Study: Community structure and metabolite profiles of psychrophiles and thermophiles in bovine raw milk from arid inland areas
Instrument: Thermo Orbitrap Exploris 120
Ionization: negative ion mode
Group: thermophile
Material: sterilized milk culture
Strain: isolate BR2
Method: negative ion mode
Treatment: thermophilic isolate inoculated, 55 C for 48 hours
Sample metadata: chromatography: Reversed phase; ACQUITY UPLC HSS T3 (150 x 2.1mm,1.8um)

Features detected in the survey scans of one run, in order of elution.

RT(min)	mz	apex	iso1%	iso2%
0.02	116.923	2.4e4	-	-
0.03	112.986	1.5e5	-	-
0.04	116.934	2.5e4	-	-
0.04	278.222	1.6e4	-	-
0.05	100.934	3.9e4	-	-
0.07	112.986	1.3e5	-	-
0.08	173.036	1.3e4	-	-
0.08	194.888	1.8e4	-	-
0.11	129.056	1.4e5	-	-
0.11	101.025	1.3e5	-	-
0.11	130.088	7.3e4	-	-
0.11	312.096	1.4e4	-	-
0.13	205.036	1.3e4	-	-
0.14	396.764	2.8e4	-	-
0.14	173.056	1.8e4	-	-
0.15	506.817	1.5e4	-	-
0.16	474.892	1.3e4	-	-
0.16	195.918	1.3e4	-	-
0.17	192.907	1.3e4	-	-
0.17	129.056	1.3e5	-	-
0.17	118.933	3.3e4	-	-
0.19	173.036	1.5e4	-	-
0.20	311.224	1.3e4	-	-
0.21	116.924	3.1e4	-	-
0.21	242.979	1.3e4	-	-
0.21	274.889	2.4e4	-	-
0.21	191.020	1.3e4	-	-
0.22	157.087	1.3e4	-	-
0.23	129.056	1.3e5	-	-
0.23	195.895	1.5e4	-	-
0.24	397.764	4.2e4	-	-
0.24	402.766	2.8e4	-	-
0.25	399.764	3.3e4	-	-
0.25	173.056	2.1e4	-	-
0.25	220.961	1.3e4	-	-
0.26	151.041	1.5e4	-	-
0.27	447.850	1.4e4	-	-
0.27	159.893	2.4e4	-	-
0.27	144.046	1.4e4	-	-
0.27	376.888	1.3e4	-	-
0.28	470.861	1.7e4	-	-
0.28	233.925	1.4e4	-	-
0.28	116.932	5.8e4	-	-
0.28	309.857	1.3e4	-	-
0.29	194.888	1.9e4	-	-
0.30	194.925	2.0e4	-	-
0.30	306.858	1.3e4	-	-
0.30	129.056	1.4e5	-	-
0.30	116.924	2.3e4	-	-
0.32	343.799	1.3e4	-	-
0.33	201.114	1.3e4	-	-
0.34	348.013	2.9e4	-	-
0.34	238.084	1.7e4	-	-
0.34	255.881	3.2e4	-	-
0.34	118.933	2.9e4	-	-
0.35	129.056	1.5e5	-	-
0.35	474.892	1.6e4	-	-
0.36	194.918	9.1e4	-	-
0.36	116.934	2.3e4	-	-
0.36	173.056	2.0e4	-	-
0.36	288.910	2.5e4	-	-
0.36	395.915	1.8e4	-	-
0.37	175.062	1.4e4	-	-
0.38	310.903	2.8e4	-	-
0.38	114.934	1.4e5	-	-
0.38	375.007	1.5e4	-	-
0.39	219.963	1.4e4	-	-
0.39	349.008	1.4e4	-	-
0.40	200.953	1.7e4	-	-
0.40	288.950	1.4e4	-	-
0.41	210.932	8.4e4	-	-
0.41	111.046	2.2e4	-	-
0.41	101.025	1.3e5	-	-
0.41	173.036	1.8e4	-	-
0.41	310.932	1.3e4	-	-
0.43	524.828	1.6e4	-	-
0.43	194.888	1.6e4	-	-
0.43	101.025	1.4e5	-	-
0.43	116.925	2.8e4	-	-
0.43	116.036	2.7e4	-	-
0.43	116.924	2.0e4	-	-
0.44	491.343	3.5e4	-	-
0.44	219.052	1.5e4	-	-
0.44	286.913	5.2e4	-	-
0.44	209.935	2.5e4	-	-
0.45	336.900	2.7e4	-	-
0.45	472.892	1.6e4	-	-
0.46	194.925	2.0e4	-	-
0.47	145.051	8.8e4	-	-
0.47	195.895	1.4e4	-	-
0.48	156.895	1.3e4	-	-
0.48	312.096	1.4e4	-	-
0.49	173.056	2.2e4	-	-
0.49	388.882	1.3e4	-	-
0.50	112.986	7.7e4	-	-
0.50	276.933	2.2e4	-	-
0.51	288.950	1.5e4	-	-
0.51	178.903	1.4e4	-	-
0.52	114.934	1.4e5	-	-
0.52	173.036	1.6e4	-	-
0.53	173.056	2.2e4	-	-
0.53	211.932	1.3e4	-	-
0.55	101.025	1.3e5	-	-
0.56	132.924	3.8e4	-	-
0.56	138.020	1.4e4	-	-
0.57	418.895	1.4e4	-	-
0.57	273.892	1.5e5	-	-
0.57	198.955	3.7e4	-	-
0.57	166.023	1.6e4	-	-
0.58	214.950	1.9e4	-	-
0.58	194.888	1.6e4	-	-
0.59	101.025	1.4e5	-	-
0.59	112.987	5.5e4	-	-
0.60	116.935	1.8e4	-	-
0.60	111.020	7.4e4	-	-
0.60	444.980	1.8e4	-	-
0.60	322.942	1.6e4	-	-
0.61	129.056	1.5e5	-	-
0.63	274.890	3.5e4	-	-
0.64	316.891	1.4e5	24	-
0.64	217.855	1.2e5	-	-
0.64	173.010	1.2e5	-	-
0.64	372.809	1.1e5	33	-
0.64	300.967	7.5e4	-	-
0.64	376.858	5.7e4	-	-
0.64	214.860	5.5e4	-	-
0.64	394.869	5.1e4	-	-
0.64	396.914	4.8e4	-	-
0.64	218.853	4.0e4	-	-
0.64	414.925	3.8e4	-	-
0.64	315.895	3.3e4	-	-
0.64	394.913	3.2e4	-	-
0.64	393.915	2.9e4	-	-
0.64	411.925	2.7e4	-	-
0.64	412.924	2.6e4	-	-
0.64	390.915	2.6e4	-	-
0.64	258.993	2.3e4	-	-
0.64	392.914	2.1e4	-	-
0.64	408.925	2.0e4	-	-
0.64	199.851	1.8e4	-	-
0.64	288.951	1.8e4	-	-
0.64	398.916	1.7e4	-	-
0.64	343.799	1.6e4	-	-
0.64	373.008	1.5e4	-	-
0.64	195.915	1.4e4	-	-
0.64	315.937	1.3e4	-	-
0.64	236.989	1.8e5	-	-
0.64	354.062	1.2e5	10	-
0.64	318.828	1.1e5	-	-
0.64	312.857	1.0e5	-	-
0.64	317.829	1.0e5	-	-
0.64	270.926	6.6e4	-	-
0.64	314.966	6.4e4	-	-
0.64	316.828	6.3e4	-	-
0.64	309.857	5.8e4	-	-
0.64	310.856	5.8e4	-	-
0.64	272.936	5.5e4	-	-
0.64	191.020	5.5e4	-	-
0.64	306.858	5.1e4	-	-
0.64	311.857	4.8e4	-	-
0.64	218.945	4.8e4	-	-
0.64	322.831	4.6e4	-	-
0.64	270.977	3.9e4	-	-
0.64	278.881	3.6e4	-	-
0.64	297.066	2.6e4	-	-
0.64	210.992	1.4e4	-	-
0.64	125.036	1.3e4	-	-
0.65	320.829	1.4e5	-	-
0.65	176.934	1.1e5	-	-
0.65	175.937	8.7e4	-	-
0.65	292.838	8.1e4	-	-
0.65	314.830	7.2e4	-	-
0.65	319.829	5.7e4	-	-
0.65	253.915	3.1e4	-	-
0.65	156.927	2.8e4	-	-
0.65	254.912	2.8e4	-	-
0.65	336.848	2.1e4	-	-
0.65	176.942	2.0e4	-	-
0.65	212.981	2.0e4	-	-
0.65	284.009	1.9e4	-	-
0.65	278.221	1.3e4	-	-
0.65	274.864	8.2e4	-	-
0.65	230.982	6.3e4	-	-
0.65	434.814	4.2e4	-	-
0.65	450.793	3.8e4	-	-
0.65	336.860	3.2e4	-	-
0.65	335.926	2.5e4	-	-
0.65	256.853	1.7e4	-	-
0.65	275.863	1.6e4	-	-
0.65	140.967	1.4e4	-	-
0.66	254.895	1.7e5	-	-
0.66	101.025	1.6e5	-	-
0.66	214.930	1.2e5	11	-
0.66	112.004	1.1e5	-	-
0.66	257.846	1.1e5	-	-
0.66	198.881	7.6e4	-	-
0.66	297.890	3.9e4	-	-
0.66	210.884	3.5e4	-	-
0.66	244.940	3.4e4	-	-
0.66	412.831	3.1e4	-	-
